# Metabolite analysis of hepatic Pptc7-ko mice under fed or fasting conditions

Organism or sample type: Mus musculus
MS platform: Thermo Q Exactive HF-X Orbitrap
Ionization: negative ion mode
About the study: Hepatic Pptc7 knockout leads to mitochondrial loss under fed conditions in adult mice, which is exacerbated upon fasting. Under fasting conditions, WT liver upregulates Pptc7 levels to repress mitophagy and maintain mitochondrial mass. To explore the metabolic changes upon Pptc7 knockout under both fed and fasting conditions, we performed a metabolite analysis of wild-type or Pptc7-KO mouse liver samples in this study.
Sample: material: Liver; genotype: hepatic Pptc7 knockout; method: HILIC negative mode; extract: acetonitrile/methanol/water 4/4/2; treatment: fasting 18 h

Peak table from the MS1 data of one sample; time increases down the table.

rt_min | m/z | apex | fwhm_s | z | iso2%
12.05 | 289.1406 | 1.4e6 | 3 | - | -
12.06 | 337.9745 | 1.2e6 | 11 | - | -
12.06 | 240.9920 | 1.0e6 | 12 | - | -
12.06 | 614.9286 | 7.7e5 | 8 | - | -
12.06 | 392.9378 | 6.5e5 | 7 | - | -
12.06 | 412.8829 | 5.6e5 | 5 | - | -
12.07 | 162.9392 | 2.4e6 | 7 | - | -
12.07 | 140.9086 | 2.4e6 | 3 | - | -
12.08 | 239.9971 | 9.6e5 | 14 | - | -
12.09 | 390.8937 | 6.4e5 | 7 | - | -
12.10 | 91.0292 | 1.1e6 | 4 | - | -
12.10 | 314.9057 | 6.2e5 | 7 | - | -
12.10 | 376.9637 | 6.2e5 | 7 | - | -
12.11 | 298.9319 | 8.6e5 | 10 | - | -
12.12 | 500.9775 | 2.8e6 | 7 | 1 | 16
12.12 | 322.0005 | 1.6e6 | 8 | - | -
12.12 | 322.9944 | 1.2e6 | 8 | - | -
12.12 | 598.9546 | 8.1e5 | 5 | - | -
12.14 | 140.9849 | 3.6e6 | 9 | - | -
12.14 | 116.9716 | 8.9e5 | 5 | - | -
12.15 | 141.5148 | 7.7e5 | 9 | - | -
12.15 | 222.8040 | 7.2e5 | 9 | - | -
12.16 | 380.9350 | 6.9e5 | 7 | - | -
12.17 | 181.0089 | 1.8e6 | 9 | - | -
12.17 | 291.0076 | 7.4e5 | 6 | - | -
12.17 | 209.0040 | 8.1e5 | 7 | - | -
12.17 | 140.6061 | 6.9e5 | 7 | - | -
12.17 | 141.4274 | 6.8e5 | 7 | - | -
12.17 | 390.0011 | 6.7e5 | 6 | - | -
12.17 | 664.9838 | 5.8e5 | 7 | - | -
12.18 | 551.0330 | 3.7e6 | 4 | 1 | -
12.18 | 254.9610 | 3.4e6 | 88 | - | -
12.18 | 178.9721 | 3.2e6 | 14 | - | -
12.18 | 567.0069 | 2.4e6 | 5 | 1 | 14
12.18 | 99.0054 | 2.1e6 | 13 | - | -
12.18 | 582.9807 | 1.2e6 | 7 | 1 | -
12.18 | 649.0102 | 1.1e6 | 4 | - | -
12.18 | 360.9897 | 1.1e6 | 8 | - | -
12.18 | 116.9716 | 1.1e6 | 7 | - | -
12.18 | 260.9758 | 1.1e6 | 9 | - | -
